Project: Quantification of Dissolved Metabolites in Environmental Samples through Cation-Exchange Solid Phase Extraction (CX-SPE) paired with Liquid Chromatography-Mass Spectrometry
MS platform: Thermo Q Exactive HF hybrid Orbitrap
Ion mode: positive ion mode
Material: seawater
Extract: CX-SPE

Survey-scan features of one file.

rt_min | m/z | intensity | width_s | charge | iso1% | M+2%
3.20 | 156.066 | 2.4e4 | 22 | - | - | -
3.20 | 286.201 | 1.8e4 | 7 | - | - | -
3.22 | 209.154 | 3.6e4 | 277 | - | - | -
3.22 | 198.185 | 3.4e4 | 52 | - | - | -
3.22 | 340.123 | 2.5e4 | 13 | - | - | -
3.22 | 164.107 | 2.3e4 | 69 | - | - | -
3.22 | 216.124 | 2.2e4 | 7 | - | - | -
3.22 | 149.060 | 2.1e4 | 8 | - | - | -
3.22 | 410.183 | 2.0e4 | 8 | - | - | -
3.22 | 230.118 | 1.6e4 | 17 | - | - | -
3.23 | 236.082 | 3.4e4 | 125 | - | - | -
3.23 | 391.190 | 2.4e4 | 53 | - | - | -
3.23 | 145.097 | 2.3e4 | 13 | - | - | -
3.23 | 314.179 | 1.9e4 | 13 | - | - | -
3.23 | 244.264 | 1.8e4 | 4 | - | - | -
3.23 | 695.145 | 1.6e4 | 6 | - | - | -
3.25 | 68.050 | 2.8e4 | 89 | - | - | -
3.25 | 394.190 | 2.7e4 | 22 | - | - | -
3.25 | 145.979 | 1.6e4 | 9 | - | - | -
3.26 | 217.107 | 2.6e4 | 23 | - | - | -
3.26 | 143.118 | 2.2e4 | 43 | - | - | -
3.29 | 292.036 | 9.6e4 | 154 | - | - | -
3.29 | 163.012 | 2.0e4 | 6 | - | - | -
3.29 | 185.129 | 1.9e4 | 14 | - | - | -
3.29 | 304.176 | 1.7e4 | 8 | - | - | -
3.29 | 224.092 | 1.6e4 | 9 | - | - | -
3.29 | 202.108 | 1.5e4 | 8 | - | - | -
3.29 | 124.112 | 1.5e4 | 7 | - | - | -
3.31 | 550.709 | 2.4e4 | 5 | - | - | -
3.31 | 280.170 | 2.0e4 | 13 | - | - | -
3.31 | 493.327 | 1.8e4 | 17 | - | - | -
3.33 | 299.160 | 2.2e4 | 25 | - | - | -
3.34 | 399.347 | 2.7e4 | 72 | - | - | -
3.34 | 358.234 | 2.0e4 | 7 | - | - | -
3.34 | 191.129 | 1.7e4 | 4 | - | - | -
3.34 | 259.166 | 1.4e4 | 11 | - | - | -
3.36 | 416.215 | 2.5e4 | 17 | - | - | -
3.36 | 208.097 | 1.9e4 | 4 | - | - | -
3.37 | 122.060 | 2.9e4 | 93 | - | - | -
3.37 | 61.062 | 2.2e4 | 73 | - | - | -
3.39 | 109.102 | 2.3e4 | 41 | - | - | -
3.39 | 371.229 | 2.2e4 | 8 | - | - | -
3.40 | 120.066 | 3.0e4 | 88 | - | - | -
3.40 | 268.155 | 2.7e4 | 136 | - | - | -
3.40 | 153.066 | 2.3e4 | 19 | - | - | -
3.40 | 127.050 | 2.1e4 | 10 | - | - | -
3.40 | 89.060 | 2.0e4 | 15 | - | - | -
3.40 | 134.097 | 1.9e4 | 7 | - | - | -
3.40 | 194.129 | 1.9e4 | 8 | - | - | -
3.42 | 105.045 | 1.0e5 | 5 | - | - | -
3.42 | 680.481 | 2.8e4 | 40 | - | - | -
3.42 | 174.113 | 2.6e4 | 35 | - | - | -
3.42 | 150.092 | 2.1e4 | 12 | - | - | -
3.44 | 67.030 | 1.7e4 | 8 | - | - | -
3.45 | 255.112 | 4.2e4 | 10 | - | - | -
3.45 | 82.053 | 1.8e4 | 14 | - | - | -
3.45 | 381.110 | 1.7e4 | 10 | - | - | -
3.47 | 150.113 | 8.1e4 | 17 | - | - | -
3.47 | 162.103 | 3.5e4 | 156 | - | - | -
3.47 | 277.155 | 2.1e4 | 10 | - | - | -
3.47 | 339.264 | 2.1e4 | 52 | - | - | -
3.47 | 383.134 | 1.9e4 | 10 | - | - | -
3.47 | 179.126 | 1.5e4 | 10 | - | - | -
3.48 | 95.050 | 1.9e4 | 26 | - | - | -
3.50 | 155.087 | 2.8e4 | 146 | - | - | -
3.50 | 225.123 | 2.7e4 | 52 | - | - | -
3.50 | 121.076 | 2.3e4 | 18 | - | - | -
3.50 | 198.113 | 2.0e4 | 19 | - | - | -
3.50 | 410.183 | 1.8e4 | 10 | - | - | -
3.51 | 445.667 | 3.1e4 | 30 | - | - | -
3.51 | 138.969 | 2.6e4 | 26 | - | - | -
3.51 | 196.170 | 2.3e4 | 8 | - | - | -
3.51 | 211.108 | 2.0e4 | 30 | - | - | -
3.51 | 247.063 | 1.9e4 | 7 | - | - | -
3.51 | 224.092 | 1.7e4 | 8 | - | - | -
3.51 | 258.243 | 1.6e4 | 11 | - | - | -
3.51 | 94.053 | 1.5e4 | 10 | - | - | -
3.53 | 126.077 | 3.3e4 | 8 | - | - | -
3.53 | 227.269 | 2.2e4 | 24 | - | - | -
3.53 | 163.012 | 1.5e4 | 8 | - | - | -
3.55 | 194.129 | 1.9e4 | 8 | - | - | -
3.55 | 111.081 | 1.7e4 | 17 | - | - | -
3.56 | 106.053 | 9.1e4 | 475 | - | - | -
3.56 | 149.060 | 1.9e4 | 9 | - | - | -
3.56 | 105.034 | 1.7e4 | 6 | - | - | -
3.56 | 145.097 | 1.7e4 | 8 | - | - | -
3.56 | 252.138 | 1.6e4 | 8 | - | - | -
3.56 | 86.097 | 1.5e4 | 8 | - | - | -
3.58 | 147.055 | 2.5e4 | 28 | - | - | -
3.58 | 247.166 | 2.3e4 | 25 | - | - | -
3.58 | 240.142 | 2.0e4 | 14 | - | - | -
3.58 | 220.169 | 1.8e4 | 13 | - | - | -
3.59 | 105.045 | 1.1e5 | 19 | - | - | -
3.59 | 170.078 | 3.1e4 | 10 | - | - | -
3.59 | 406.057 | 1.9e4 | 27 | - | - | -
3.59 | 371.229 | 1.7e4 | 14 | - | - | -
3.61 | 97.084 | 4.4e4 | 18 | - | - | -
3.61 | 170.096 | 1.5e4 | 10 | - | - | -
3.62 | 207.124 | 2.3e4 | 46 | - | - | -
3.62 | 416.215 | 2.3e4 | 8 | - | - | -
3.62 | 335.159 | 1.7e4 | 9 | - | - | -
3.62 | 344.228 | 1.6e4 | 6 | - | - | -
3.62 | 215.088 | 1.5e4 | 7 | - | - | -
3.64 | 421.233 | 2.5e4 | 82 | - | - | -
3.64 | 400.992 | 2.4e4 | 9 | - | - | -
3.64 | 695.146 | 2.4e4 | 13 | - | - | -
3.64 | 550.709 | 2.2e4 | 26 | - | - | -
3.64 | 96.058 | 2.0e4 | 14 | - | - | -
3.64 | 416.373 | 1.5e4 | 7 | - | - | -
3.65 | 467.147 | 2.8e4 | 112 | - | - | -
3.65 | 134.097 | 2.2e4 | 7 | - | - | -
3.65 | 108.081 | 2.2e4 | 19 | - | - | -
3.65 | 188.128 | 1.9e4 | 7 | - | - | -
3.65 | 108.056 | 1.8e4 | 29 | - | - | -
3.65 | 286.201 | 1.8e4 | 9 | - | - | -
3.67 | 158.081 | 2.6e4 | 75 | - | - | -
3.67 | 84.045 | 2.2e4 | 25 | - | - | -
3.67 | 432.017 | 1.9e4 | 10 | - | - | -
3.67 | 135.102 | 1.8e4 | 8 | - | - | -
3.67 | 173.071 | 1.7e4 | 8 | - | - | -
3.67 | 224.092 | 1.6e4 | 4 | - | - | -
3.69 | 124.040 | 8.7e4 | 51 | - | - | -
3.69 | 358.163 | 2.8e4 | 114 | - | - | -
3.69 | 112.062 | 2.7e4 | 18 | - | - | -
3.69 | 209.129 | 2.4e4 | 45 | - | - | -
3.69 | 179.064 | 2.2e4 | 20 | - | - | -
3.69 | 82.053 | 1.9e4 | 39 | - | - | -
3.69 | 452.322 | 1.9e4 | 28 | - | - | -
3.69 | 115.123 | 1.7e4 | 5 | - | - | -
3.69 | 106.066 | 1.5e4 | 8 | - | - | -
3.72 | 197.983 | 3.2e4 | 4 | - | - | -
3.72 | 132.056 | 1.9e4 | 22 | - | - | -
3.72 | 224.128 | 1.7e4 | 13 | - | - | -
3.72 | 244.118 | 1.7e4 | 12 | - | - | -
3.73 | 173.100 | 8.9e4 | 8 | - | - | -
3.73 | 540.535 | 3.0e4 | 152 | - | - | -
3.73 | 174.106 | 2.6e4 | 8 | - | - | -
3.73 | 222.113 | 1.8e4 | 8 | - | - | -
3.73 | 398.265 | 1.8e4 | 8 | - | - | -
3.75 | 169.097 | 6.3e4 | 89 | - | - | -
3.75 | 126.055 | 3.1e4 | 20 | - | - | -
3.75 | 318.300 | 2.1e4 | 31 | - | - | -
3.75 | 227.265 | 2.0e4 | 20 | - | - | -
3.75 | 247.166 | 1.8e4 | 11 | - | - | -
3.76 | 126.078 | 3.5e4 | 40 | - | - | -
3.76 | 183.113 | 2.2e4 | 24 | - | - | -
3.76 | 101.108 | 2.0e4 | 43 | - | - | -
3.76 | 299.160 | 2.0e4 | 6 | - | - | -
3.76 | 167.118 | 1.9e4 | 20 | - | - | -
3.76 | 138.969 | 1.8e4 | 10 | - | - | -
3.76 | 105.034 | 1.7e4 | 8 | - | - | -
3.78 | 211.294 | 3.0e4 | 107 | - | - | -
3.78 | 212.901 | 2.6e4 | 33 | - | - | -
3.78 | 288.144 | 1.9e4 | 18 | - | - | -
3.78 | 406.057 | 1.9e4 | 15 | - | - | -
3.78 | 536.165 | 1.6e4 | 12 | - | - | -
3.80 | 109.102 | 2.3e4 | 7 | - | - | -
3.80 | 163.123 | 1.8e4 | 18 | - | - | -
3.80 | 149.060 | 1.7e4 | 9 | - | - | -
3.80 | 370.186 | 1.7e4 | 10 | - | - | -
3.80 | 258.243 | 1.6e4 | 10 | - | - | -
3.83 | 142.098 | 3.1e4 | 161 | - | - | -
3.83 | 297.049 | 2.7e4 | 141 | - | - | -
3.83 | 340.123 | 2.5e4 | 29 | - | - | -
3.83 | 67.030 | 2.3e4 | 61 | - | - | -
3.83 | 151.033 | 2.2e4 | 35 | - | - | -
3.83 | 381.109 | 1.5e4 | 5 | - | - | -
3.84 | 80.948 | 5.4e4 | 153 | - | - | -
3.84 | 246.134 | 2.6e4 | 30 | - | - | -
3.84 | 663.454 | 2.2e4 | 52 | - | - | -
3.86 | 406.204 | 3.0e4 | 117 | - | - | -
3.86 | 154.050 | 2.2e4 | 7 | - | - | -
3.87 | 145.097 | 4.4e4 | 26 | - | - | -
3.87 | 82.066 | 2.4e4 | 67 | - | - | -
3.87 | 256.264 | 2.1e4 | 40 | - | - | -
3.87 | 111.081 | 1.6e4 | 13 | - | - | -
3.87 | 115.123 | 1.6e4 | 9 | - | - | -
3.89 | 132.102 | 9.5e4 | 8 | - | - | -
3.89 | 158.118 | 2.5e4 | 33 | - | - | -
3.89 | 173.071 | 2.1e4 | 17 | - | - | -
3.89 | 240.142 | 2.0e4 | 17 | - | - | -
3.89 | 82.945 | 1.8e4 | 14 | - | - | -
3.89 | 695.145 | 1.8e4 | 8 | - | - | -
3.91 | 244.264 | 3.0e4 | 93 | - | - | -
3.91 | 86.097 | 2.8e4 | 22 | - | - | -
3.91 | 141.066 | 2.8e4 | 86 | - | - | -
3.91 | 245.079 | 2.3e4 | 41 | - | - | -
3.91 | 117.074 | 2.3e4 | 18 | - | - | -
3.91 | 220.170 | 2.0e4 | 8 | - | - | -
3.91 | 434.039 | 1.8e4 | 19 | - | - | -
3.91 | 352.321 | 1.6e4 | 7 | - | - | -
3.92 | 230.248 | 9.8e4 | 21 | - | - | -
3.92 | 183.113 | 3.6e4 | 12 | - | - | -
3.92 | 173.092 | 2.6e4 | 9 | - | - | -
3.92 | 216.095 | 2.5e4 | 150 | - | - | -
3.92 | 174.113 | 2.3e4 | 47 | - | - | -
3.92 | 314.179 | 2.2e4 | 13 | - | - | -
3.92 | 245.096 | 1.6e4 | 6 | - | - | -
3.92 | 230.118 | 1.6e4 | 30 | - | - | -
3.94 | 512.504 | 3.0e4 | 203 | - | - | -
3.94 | 382.201 | 2.5e4 | 22 | - | - | -
3.95 | 128.071 | 4.7e4 | 23 | - | - | -
3.95 | 98.061 | 4.4e4 | 23 | - | - | -
3.95 | 85.040 | 1.8e4 | 12 | - | - | -
3.95 | 436.342 | 1.8e4 | 9 | - | - | -
3.95 | 242.285 | 1.7e4 | 24 | - | - | -
3.95 | 102.055 | 1.6e4 | 7 | - | - | -
3.95 | 335.978 | 1.5e4 | 8 | - | - | -
3.95 | 393.291 | 1.5e4 | 12 | - | - | -
3.97 | 127.050 | 5.6e4 | 14 | - | - | -
3.97 | 315.301 | 5.0e4 | 15 | - | - | -
3.97 | 179.064 | 2.1e4 | 7 | - | - | -
3.97 | 432.018 | 1.9e4 | 8 | - | - | -
3.97 | 385.197 | 1.9e4 | 16 | - | - | -
3.97 | 328.202 | 1.8e4 | 4 | - | - | -
3.98 | 505.121 | 2.8e4 | 109 | - | - | -
3.98 | 178.986 | 2.3e4 | 26 | - | - | -
3.98 | 355.102 | 2.3e4 | 13 | - | - | -
3.98 | 227.261 | 2.1e4 | 14 | - | - | -
3.98 | 397.398 | 1.7e4 | 12 | - | - | -
3.98 | 170.045 | 1.7e4 | 9 | - | - | -
3.98 | 84.045 | 1.7e4 | 12 | - | - | -
3.98 | 216.067 | 1.7e4 | 11 | - | - | -
4.00 | 195.088 | 2.4e4 | 38 | - | - | -
4.00 | 164.038 | 2.0e4 | 18 | - | - | -
4.00 | 114.055 | 1.9e4 | 28 | - | - | -
4.01 | 112.062 | 2.1e4 | 7 | - | - | -
4.01 | 105.034 | 2.0e4 | 10 | - | - | -
4.01 | 88.022 | 1.9e4 | 8 | - | - | -
4.03 | 251.055 | 2.6e4 | 47 | - | - | -
4.03 | 215.103 | 2.5e4 | 54 | - | - | -
4.03 | 114.067 | 1.9e4 | 18 | - | - | -
4.03 | 227.183 | 1.7e4 | 20 | - | - | -
4.03 | 517.949 | 1.7e4 | 13 | - | - | -
4.05 | 161.005 | 3.6e4 | 14 | - | - | -
4.05 | 224.092 | 2.5e4 | 19 | - | - | -
4.05 | 261.121 | 2.4e4 | 62 | - | - | -
4.05 | 198.112 | 1.9e4 | 16 | - | - | -
4.05 | 316.175 | 1.6e4 | 8 | - | - | -
4.06 | 95.050 | 1.8e4 | 7 | - | - | -
4.08 | 126.086 | 3.5e4 | 197 | - | - | -
4.08 | 536.165 | 2.1e4 | 7 | - | - | -
4.08 | 154.123 | 1.7e4 | 8 | - | - | -
4.08 | 167.118 | 1.7e4 | 9 | - | - | -
4.09 | 340.123 | 2.5e4 | 56 | - | - | -
4.09 | 493.327 | 2.0e4 | 9 | - | - | -
4.09 | 304.176 | 1.6e4 | 11 | - | - | -
4.11 | 91.042 | 2.0e4 | 17 | - | - | -
4.12 | 370.234 | 1.6e4 | 9 | - | - | -
4.14 | 257.152 | 7.5e4 | 8 | - | - | -
4.14 | 246.134 | 2.1e4 | 4 | - | - | -
4.14 | 193.159 | 1.5e4 | 6 | - | - | -
4.16 | 432.018 | 2.0e4 | 6 | - | - | -
4.16 | 504.124 | 1.8e4 | 7 | - | - | -
4.16 | 657.255 | 1.6e4 | 8 | - | - | -
4.17 | 172.097 | 3.0e4 | 36 | - | - | -
4.17 | 244.118 | 1.8e4 | 10 | - | - | -
4.17 | 211.108 | 1.8e4 | 8 | - | - | -
4.17 | 422.203 | 1.8e4 | 12 | - | - | -
4.19 | 403.234 | 3.2e4 | 123 | - | - | -
4.19 | 182.118 | 3.0e4 | 24 | - | - | -
4.19 | 198.185 | 2.4e4 | 33 | - | - | -
4.19 | 457.029 | 2.3e4 | 21 | - | - | -
4.19 | 143.118 | 2.2e4 | 40 | - | - | -
4.19 | 191.018 | 2.1e4 | 5 | - | - | -
4.19 | 434.039 | 1.7e4 | 8 | - | - | -
4.20 | 120.056 | 4.4e4 | 19 | - | - | -
4.20 | 167.082 | 2.1e4 | 27 | - | - | -
4.20 | 163.123 | 1.8e4 | 11 | - | - | -
4.22 | 96.056 | 6.5e4 | 17 | - | - | -
4.22 | 436.343 | 1.6e4 | 6 | - | - | -
4.23 | 105.045 | 1.0e5 | 12 | - | - | -
4.23 | 144.081 | 2.8e4 | 13 | - | - | -
4.23 | 106.066 | 2.4e4 | 19 | - | - | -
4.23 | 85.051 | 2.1e4 | 4 | - | - | -
4.23 | 335.159 | 1.9e4 | 30 | - | - | -
4.23 | 318.301 | 1.9e4 | 25 | - | - | -
4.23 | 137.082 | 1.7e4 | 12 | - | - | -
4.23 | 245.096 | 1.7e4 | 9 | - | - | -
4.25 | 406.057 | 2.3e4 | 16 | - | - | -
4.25 | 202.108 | 2.1e4 | 28 | - | - | -
4.25 | 84.045 | 2.1e4 | 26 | - | - | -
4.25 | 319.055 | 2.1e4 | 78 | - | - | -
4.25 | 251.985 | 1.9e4 | 12 | - | - | -
4.27 | 229.199 | 3.1e4 | 166 | - | - | -
4.27 | 396.109 | 2.5e4 | 6 | - | - | -
4.27 | 121.076 | 1.9e4 | 26 | - | - | -
4.27 | 251.223 | 1.8e4 | 7 | - | - | -
4.28 | 474.145 | 4.0e4 | 34 | - | - | -
4.28 | 113.035 | 2.8e4 | 14 | - | - | -
4.28 | 288.144 | 1.9e4 | 17 | - | - | -
4.28 | 208.097 | 1.5e4 | 11 | - | - | -
4.30 | 475.297 | 2.9e4 | 11 | - | - | -
4.30 | 164.107 | 2.3e4 | 10 | - | - | -
4.30 | 96.058 | 2.0e4 | 39 | - | - | -
4.30 | 158.118 | 2.0e4 | 19 | - | - | -
4.30 | 579.688 | 1.9e4 | 6 | - | - | -
4.30 | 370.186 | 1.8e4 | 19 | - | - | -
4.30 | 151.012 | 1.7e4 | 8 | - | - | -
4.30 | 300.202 | 1.7e4 | 15 | - | - | -
4.30 | 140.144 | 1.7e4 | 17 | - | - | -
4.31 | 217.107 | 2.1e4 | 57 | - | - | -
4.31 | 277.155 | 2.0e4 | 38 | - | - | -
4.31 | 240.142 | 1.6e4 | 8 | - | - | -
4.33 | 286.202 | 2.6e4 | 20 | - | - | -
4.33 | 109.102 | 2.6e4 | 34 | - | - | -
4.33 | 144.928 | 2.5e4 | 65 | - | - | -
4.33 | 294.134 | 2.2e4 | 19 | - | - | -
4.33 | 695.145 | 2.0e4 | 22 | - | - | -
4.33 | 220.169 | 1.9e4 | 11 | - | - | -
4.33 | 82.053 | 1.9e4 | 14 | - | - | -
4.33 | 115.123 | 1.7e4 | 7 | - | - | -
4.33 | 388.197 | 1.6e4 | 7 | - | - | -
4.33 | 198.112 | 1.6e4 | 8 | - | - | -
4.33 | 217.089 | 1.5e4 | 12 | - | - | -
4.34 | 245.079 | 2.5e4 | 44 | - | - | -
4.34 | 399.347 | 2.4e4 | 85 | - | - | -
4.34 | 209.129 | 2.1e4 | 23 | - | - | -
4.34 | 82.049 | 2.0e4 | 13 | - | - | -
4.34 | 152.118 | 1.9e4 | 19 | - | - | -
4.34 | 167.118 | 1.7e4 | 19 | - | - | -
4.36 | 78.956 | 2.2e4 | 28 | - | - | -
4.36 | 227.258 | 2.2e4 | 9 | - | - | -
4.36 | 180.113 | 2.1e4 | 21 | - | - | -
4.36 | 141.102 | 1.9e4 | 7 | - | - | -
4.37 | 161.096 | 2.2e4 | 169 | - | - | -
4.37 | 140.107 | 2.2e4 | 22 | - | - | -
4.37 | 179.064 | 2.1e4 | 26 | - | - | -
4.37 | 94.053 | 2.1e4 | 20 | - | - | -
4.37 | 85.040 | 2.1e4 | 8 | - | - | -
4.37 | 110.080 | 1.7e4 | 15 | - | - | -
4.39 | 105.045 | 1.0e5 | 6 | - | - | -
4.39 | 149.060 | 2.0e4 | 17 | - | - | -
4.41 | 244.118 | 1.9e4 | 27 | - | - | -
4.42 | 91.095 | 3.2e4 | 129 | - | - | -
4.42 | 108.056 | 2.4e4 | 38 | - | - | -
4.42 | 410.374 | 2.0e4 | 30 | - | - | -
4.42 | 251.223 | 1.7e4 | 10 | - | - | -
4.42 | 127.062 | 1.6e4 | 10 | - | - | -
4.44 | 167.093 | 3.1e4 | 179 | - | - | -
4.44 | 339.265 | 2.7e4 | 18 | - | - | -
4.44 | 150.091 | 2.1e4 | 39 | - | - | -
4.44 | 226.211 | 1.8e4 | 24 | - | - | -
4.44 | 439.211 | 1.8e4 | 9 | - | - | -
4.45 | 138.969 | 2.6e4 | 55 | - | - | -
4.45 | 280.170 | 1.7e4 | 20 | - | - | -
4.47 | 196.097 | 2.3e4 | 15 | - | - | -
4.47 | 193.159 | 1.8e4 | 10 | - | - | -
4.47 | 191.018 | 1.8e4 | 8 | - | - | -
4.47 | 88.022 | 1.7e4 | 12 | - | - | -
4.47 | 532.439 | 1.4e4 | 8 | - | - | -
4.48 | 461.139 | 2.8e4 | 74 | - | - | -
4.48 | 258.243 | 2.0e4 | 14 | - | - | -
4.48 | 108.081 | 2.0e4 | 50 | - | - | -
4.48 | 137.082 | 1.9e4 | 10 | - | - | -
4.48 | 381.110 | 1.9e4 | 8 | - | - | -
4.48 | 358.234 | 1.9e4 | 19 | - | - | -
4.48 | 245.113 | 1.9e4 | 9 | - | - | -
4.48 | 163.087 | 1.8e4 | 7 | - | - | -
4.48 | 233.112 | 1.8e4 | 10 | - | - | -
4.50 | 105.045 | 1.0e5 | 7 | - | - | -
4.50 | 103.087 | 8.0e4 | 4 | - | - | -
4.50 | 590.064 | 3.0e4 | 88 | - | - | -
4.50 | 177.114 | 1.9e4 | 15 | - | - | -
4.50 | 151.012 | 1.8e4 | 7 | - | - | -
4.50 | 82.066 | 1.7e4 | 19 | - | - | -
4.50 | 220.169 | 1.7e4 | 9 | - | - | -
4.50 | 211.108 | 1.5e4 | 6 | - | - | -
4.51 | 113.035 | 1.5e4 | 7 | - | - | -
4.53 | 131.163 | 2.2e4 | 73 | - | - | -
4.56 | 102.055 | 2.2e4 | 8 | - | - | -
4.56 | 191.129 | 2.0e4 | 7 | - | - | -
4.56 | 232.062 | 1.9e4 | 28 | - | - | -
4.56 | 493.327 | 1.9e4 | 15 | - | - | -
4.56 | 344.228 | 1.7e4 | 10 | - | - | -
4.56 | 300.202 | 1.7e4 | 6 | - | - | -
4.56 | 85.040 | 1.6e4 | 9 | - | - | -
4.58 | 132.056 | 2.3e4 | 20 | - | - | -
4.58 | 225.123 | 2.1e4 | 19 | - | - | -
4.58 | 663.454 | 2.1e4 | 15 | - | - | -
4.58 | 255.207 | 1.9e4 | 13 | - | - | -
4.59 | 150.092 | 1.8e4 | 5 | - | - | -
4.61 | 152.071 | 2.7e4 | 53 | - | - | -
4.61 | 215.088 | 1.7e4 | 10 | - | - | -
4.61 | 164.093 | 1.7e4 | 11 | - | - | -
4.61 | 135.067 | 1.5e4 | 11 | - | - | -
4.61 | 392.192 | 1.5e4 | 11 | - | - | -
4.62 | 212.901 | 2.3e4 | 29 | - | - | -
4.62 | 475.143 | 2.3e4 | 18 | - | - | -
4.62 | 145.097 | 2.0e4 | 19 | - | - | -
4.64 | 167.045 | 3.5e4 | 15 | - | - | -
4.64 | 207.124 | 2.4e4 | 47 | - | - | -
4.64 | 502.920 | 2.3e4 | 58 | - | - | -
4.64 | 100.087 | 2.1e4 | 35 | - | - | -
4.64 | 717.127 | 2.1e4 | 7 | - | - | -
4.64 | 243.134 | 1.9e4 | 13 | - | - | -
4.64 | 194.129 | 1.9e4 | 60 | - | - | -
4.64 | 228.215 | 1.5e4 | 8 | - | - | -
4.66 | 105.045 | 1.1e5 | 19 | - | - | -
4.66 | 405.200 | 1.1e5 | 133 | - | - | -
